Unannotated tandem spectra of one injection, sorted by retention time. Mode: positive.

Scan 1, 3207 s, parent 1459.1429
strong (>30%): 727.795 754.700
medium (5-30%): 544.718 571.684 668.738 695.765 696.610 728.425 736.704 743.000 746.889 882.953 883.809 884.858 894.768 898.783 938.280 1291.755 1407.040 1425.137
weak (<5%): 549.739 726.618 759.492 868.957 1053.788 1160.938 1301.063 1442.277

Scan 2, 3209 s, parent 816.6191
strong (>30%): 184.149 631.765 758.838
medium (5-30%): 630.772 632.477 787.368
weak (<5%): 193.098 348.413 355.838 430.750 443.199 498.586 521.684 524.493 532.615 603.886 629.851 647.678 648.965 693.376 737.060 739.922 757.967 799.808

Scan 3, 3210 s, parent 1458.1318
strong (>30%): 882.910 883.854
medium (5-30%): 520.246 543.679 588.285 681.209 722.895 725.596 732.944 755.790 758.870 884.828 1001.522 1044.121 1089.557 1135.064 1139.848 1160.719 1195.997 1345.650 1399.014 1438.949 1455.905
weak (<5%): 806.595 867.615 1110.804 1152.027 1153.473

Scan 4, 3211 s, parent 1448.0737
strong (>30%): 690.666 716.753 732.761 758.730
medium (5-30%): 704.899 714.746 716.078 730.851 733.774 746.655 772.887 916.050 942.193 1388.311
weak (<5%): 691.487 717.623 722.809 734.841 759.616 774.346 856.696 931.687 1114.138 1168.293 1192.228 1296.350 1389.602 1441.101

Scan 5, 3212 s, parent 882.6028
strong (>30%): 308.306 613.682 642.751 696.811 697.750 824.822 865.021
medium (5-30%): 309.253 504.537 520.611 554.631 555.566 557.927 563.505 587.838 589.802 616.451 675.938 743.981 768.988 770.983 794.203 822.874 823.903 839.842 851.014 864.066 866.016

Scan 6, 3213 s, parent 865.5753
strong (>30%): 733.772 734.766
medium (5-30%): 732.850 847.853 848.746
weak (<5%): 491.490 605.868 680.846 806.861 830.592 847.167

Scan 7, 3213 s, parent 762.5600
strong (>30%): 184.073 185.077 186.078
medium (5-30%): 187.081
weak (<5%): 125.000

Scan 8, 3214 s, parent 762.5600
strong (>30%): 577.715
medium (5-30%): 184.168 185.187 186.152
weak (<5%): 187.175 578.408 621.767

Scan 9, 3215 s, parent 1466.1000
strong (>30%): 732.771 733.754
medium (5-30%): 734.753 746.765 747.773 759.861 916.879
weak (<5%): 706.758 707.794 748.766 758.773 760.885 915.914 942.880 1406.436

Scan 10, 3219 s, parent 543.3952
strong (>30%): 431.271 487.334
medium (5-30%): 375.209
weak (<5%): 412.452 543.397

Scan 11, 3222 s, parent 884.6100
strong (>30%): 690.799 824.853 826.851 867.016
medium (5-30%): 324.335 491.874 504.612 524.822 575.857 577.707 587.773 589.902 603.875 605.627 629.860 630.740 644.680 698.887 724.868 745.039 772.005 825.974 838.947 849.115 849.982 852.966 866.225 867.890

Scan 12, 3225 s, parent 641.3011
strong (>30%): 624.422
medium (5-30%): 340.127 585.621 622.925 623.811
weak (<5%): 625.049

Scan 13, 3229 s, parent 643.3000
strong (>30%): 626.321
medium (5-30%): 342.142 624.996
weak (<5%): 340.216 341.275

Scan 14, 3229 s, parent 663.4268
strong (>30%): 495.267 522.524
medium (5-30%): 184.073 307.264 308.266 439.204 504.513 551.330
weak (<5%): 95.085 109.101 383.141 401.225 550.318 607.394

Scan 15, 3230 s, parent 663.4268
strong (>30%): 522.742 607.606
medium (5-30%): 533.579 551.547 605.696 606.621 644.767 645.772
weak (<5%): 523.670 534.693 550.616 608.684 646.761

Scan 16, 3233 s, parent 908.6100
strong (>30%): 584.746
medium (5-30%): 566.861 722.807 723.872 746.926 890.925 891.983
weak (<5%): 283.203 287.173 390.476 430.278 496.777 507.289 536.475 576.013 581.881 585.797 642.738 710.584 715.060 735.161 741.619 795.194 806.757 810.292 848.936 876.988 890.184

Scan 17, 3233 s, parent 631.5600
strong (>30%): 342.408 343.404
medium (5-30%): 265.282 293.338 349.434 575.571 613.867 614.822
weak (<5%): 344.018 346.384 557.713

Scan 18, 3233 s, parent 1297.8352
strong (>30%): 758.834 759.883
medium (5-30%): 540.854 683.015 760.916 1007.617 1206.653 1222.369
weak (<5%): 330.228 426.180 428.436 625.263 706.723 762.950 958.818 1092.156 1120.392 1266.440 1271.173

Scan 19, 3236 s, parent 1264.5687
strong (>30%): 333.327 337.942 410.090 506.564 546.456 551.855 797.116 915.961 916.910 919.999 929.002 952.993 1066.184 1135.908 1178.242 1219.302 1230.089 1247.574
medium (5-30%): 455.426 713.894 801.214 823.145 866.507 937.973 1014.699 1068.734 1113.786 1189.814

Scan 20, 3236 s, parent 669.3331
strong (>30%): 613.689 650.805 651.817 652.738
medium (5-30%): 314.664 327.392 475.670 508.731 510.623 526.769 528.277 544.833 545.755 552.863 556.677 557.627 567.642 570.665 571.777 580.924 599.939 609.696 610.736 611.689 612.712 623.738 624.612 633.818

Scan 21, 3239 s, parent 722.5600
strong (>30%): 184.186
medium (5-30%): 185.168 597.731 598.747
weak (<5%): 186.072

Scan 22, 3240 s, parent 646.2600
strong (>30%): 364.452 627.812 628.754
medium (5-30%): 409.705 457.722 528.820 529.787 586.709 589.120 589.752 590.714 600.780 609.747 629.785
weak (<5%): 184.181 487.771 504.748 519.661 533.665 553.738 571.824 572.922 586.021 587.760 604.870 610.944 615.086 631.864

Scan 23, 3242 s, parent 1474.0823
strong (>30%): 715.778 716.803 758.772 759.890
medium (5-30%): 714.746 730.967 742.899 760.856 772.776 773.857 941.956
weak (<5%): 717.768 728.822 730.097 774.932 900.003 943.135 1415.575

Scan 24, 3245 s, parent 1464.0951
strong (>30%): 706.739 732.754 733.766 758.802
medium (5-30%): 705.836 707.754 720.896 746.773 747.874 759.787 772.830 915.976 941.946 942.876 1406.525
weak (<5%): 721.793 760.796 889.947 943.913 1405.446

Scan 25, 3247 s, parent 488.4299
strong (>30%): 469.885 470.698
medium (5-30%): 99.104 191.212 194.083 204.250 205.196 218.239 222.181 238.191 351.363 357.704 376.427 386.976 388.154 417.065 417.706 419.366 431.519 453.439 459.527 461.699 472.456 479.470

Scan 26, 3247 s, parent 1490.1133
strong (>30%): 732.769 733.784 758.789 759.795
medium (5-30%): 734.772 746.769 747.877 760.777 772.933 773.835 916.886 942.924 1432.499
weak (<5%): 748.772 774.839 915.835 941.966 944.029 1433.486

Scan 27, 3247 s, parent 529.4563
strong (>30%): 473.544 510.942 511.748
medium (5-30%): 149.132 174.992 205.190 217.202 219.138 220.220 221.261 235.267 384.690 398.725 413.204 433.730 436.154 462.863 466.790 469.863 483.676 484.474 485.552 487.688 493.119 495.831
weak (<5%): 322.372 419.450 501.799

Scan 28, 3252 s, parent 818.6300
strong (>30%): 184.156
medium (5-30%): 605.797 606.825 633.913 759.702 800.870
weak (<5%): 631.875 632.789 635.829 760.893 775.063

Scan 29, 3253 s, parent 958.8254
strong (>30%): 756.828 757.804 940.959
medium (5-30%): 239.287 437.678 438.529 505.479 561.859 576.458 585.693 589.608 605.132 605.736 620.883 668.916 723.619 760.119 786.248 845.800 846.915 857.930 882.882 900.839 901.721 942.005
weak (<5%): 255.317 592.929 940.051

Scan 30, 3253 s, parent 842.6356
strong (>30%): 657.790
medium (5-30%): 184.157 655.725 656.763 783.738 784.916 824.923
weak (<5%): 587.757 658.617

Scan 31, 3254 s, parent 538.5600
strong (>30%): 520.658 521.544
medium (5-30%): 505.250 522.233
weak (<5%): 281.128 282.313 283.237 478.554 480.710 493.709 503.740

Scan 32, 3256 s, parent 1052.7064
strong (>30%): 548.721 1034.986
medium (5-30%): 566.706 710.737 728.728 873.011 890.889
weak (<5%): 269.314 530.807 889.535 978.891 1035.947

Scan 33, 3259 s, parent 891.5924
strong (>30%): 631.788 759.804 760.912
medium (5-30%): 583.508 758.947 874.017
weak (<5%): 607.532 746.961

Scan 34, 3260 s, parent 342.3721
strong (>30%): 325.325
medium (5-30%): 234.842 326.121
weak (<5%): 64.097 68.912 81.088 111.146 137.832 166.148 227.252 232.252 234.086 253.177 259.128 266.996 281.293

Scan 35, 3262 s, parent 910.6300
strong (>30%): 724.703
medium (5-30%): 583.818 716.837 725.864 740.896 893.026
weak (<5%): 335.367 377.465 605.841 723.272 793.883 798.038 852.957 878.802

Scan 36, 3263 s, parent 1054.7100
strong (>30%): 1036.998
medium (5-30%): 310.355 548.828 549.816 550.822 567.802 874.926 892.991 942.381
weak (<5%): 269.329 440.421 498.592 529.508 545.045 566.592 568.802 591.808 712.242 730.933 741.850 812.953 924.301 941.112 943.089 995.388 996.217 997.108 1038.104

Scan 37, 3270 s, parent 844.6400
strong (>30%): 184.168 196.195 659.841 759.913 786.939 827.030
medium (5-30%): 185.006 186.229 246.121 350.652 499.544 562.008 562.713 589.826 603.683 605.802 612.785 658.784 728.852 732.744 757.746 758.915 784.914 785.903 799.674 808.796 812.578 826.167

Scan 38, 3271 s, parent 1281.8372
strong (>30%): 484.083 575.809 671.346 746.907 758.852 786.998 989.014 990.060 991.095 1078.924 1085.251 1144.141 1170.361 1219.049
medium (5-30%): 265.218 315.134 525.614 598.203 650.415 653.492 676.675 879.970 883.715 1050.391 1169.503 1197.759 1221.671 1264.373

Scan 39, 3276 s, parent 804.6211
strong (>30%): 184.138 619.735 745.773 786.845
medium (5-30%): 184.892 605.892 621.816 663.896 744.910 746.870 787.838
weak (<5%): 246.255 248.052 504.713 522.597 538.717 633.989 649.708 662.854 706.998 717.669 726.868 732.237 769.983 774.713

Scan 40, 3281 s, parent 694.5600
strong (>30%): 184.073
medium (5-30%): 185.077 186.078
weak (<5%): 125.000

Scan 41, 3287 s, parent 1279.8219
strong (>30%): 523.519 785.008 988.954 1170.597 1238.692 1247.790
medium (5-30%): 454.910 538.826 664.950 788.300 809.058 887.983 894.713 907.976 938.975 951.395 960.322 990.233 1007.478 1015.387 1137.771 1167.479 1180.098 1199.335 1221.335 1222.242 1268.720 1277.202

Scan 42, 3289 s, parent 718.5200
strong (>30%): 184.109 576.705
medium (5-30%): 185.138 575.700 577.681
weak (<5%): 476.505 477.471

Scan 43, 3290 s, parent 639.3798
strong (>30%): 583.536
medium (5-30%): 419.414 527.451
weak (<5%): 363.327 475.509 620.839 621.831

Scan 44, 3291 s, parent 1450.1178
strong (>30%): 692.773 758.768
medium (5-30%): 706.780 717.851 772.852 941.949
weak (<5%): 692.092 716.871 732.790 733.710 746.864 759.868 875.918 1391.553

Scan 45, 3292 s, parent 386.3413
strong (>30%): 368.408
medium (5-30%): 283.267 314.321 340.418 342.383 369.321

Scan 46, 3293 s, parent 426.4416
strong (>30%): 259.305 338.676
medium (5-30%): 170.220 193.929 205.263 234.172 236.135 257.276 277.201 283.325 283.966 297.365 308.242 313.706 315.279 320.281 340.249 353.663 356.397 357.178 364.117 366.751 367.432 378.815 379.440 381.669 397.933 404.159

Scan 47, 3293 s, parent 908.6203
strong (>30%): 228.259 374.252 544.015 544.698 570.838 588.745 629.766 639.792 640.658 735.659 795.876 832.847 848.746 851.108 879.760 890.222 890.928
medium (5-30%): 403.652 469.369 628.851 645.865 685.633 744.922 796.857 836.233 854.053 861.213 873.291

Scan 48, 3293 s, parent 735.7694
strong (>30%): 184.073 368.389 369.392
medium (5-30%): 185.077 186.078
weak (<5%): 125.000

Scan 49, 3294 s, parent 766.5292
strong (>30%): 184.073
medium (5-30%): 339.290 625.519
weak (<5%): 93.070 95.086 109.101 121.101 125.000 203.179 265.253 337.274

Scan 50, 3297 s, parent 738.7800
strong (>30%): 597.682 679.658 695.640
medium (5-30%): 720.828
weak (<5%): 164.016 615.680 680.782 682.744 696.764

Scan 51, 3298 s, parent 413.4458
strong (>30%): 370.360 395.711
medium (5-30%): 103.123 120.892 172.121 194.866 228.278 283.061 287.296 288.760 296.724 301.230 302.066 316.330 336.664 337.400 342.814 355.366 359.382 371.353 372.227 379.438 383.677
weak (<5%): 331.271

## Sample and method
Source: Homo sapiens
MS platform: LTQ Orbitrap Velos
Run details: method: lipidomics LC-MS/MS positive mode, HSS T3 column, LTQ Orbitrap Velos; material: primary human airway epithelial cells; time: 48 h; treatment: icMERS-CoV infection
Dataset: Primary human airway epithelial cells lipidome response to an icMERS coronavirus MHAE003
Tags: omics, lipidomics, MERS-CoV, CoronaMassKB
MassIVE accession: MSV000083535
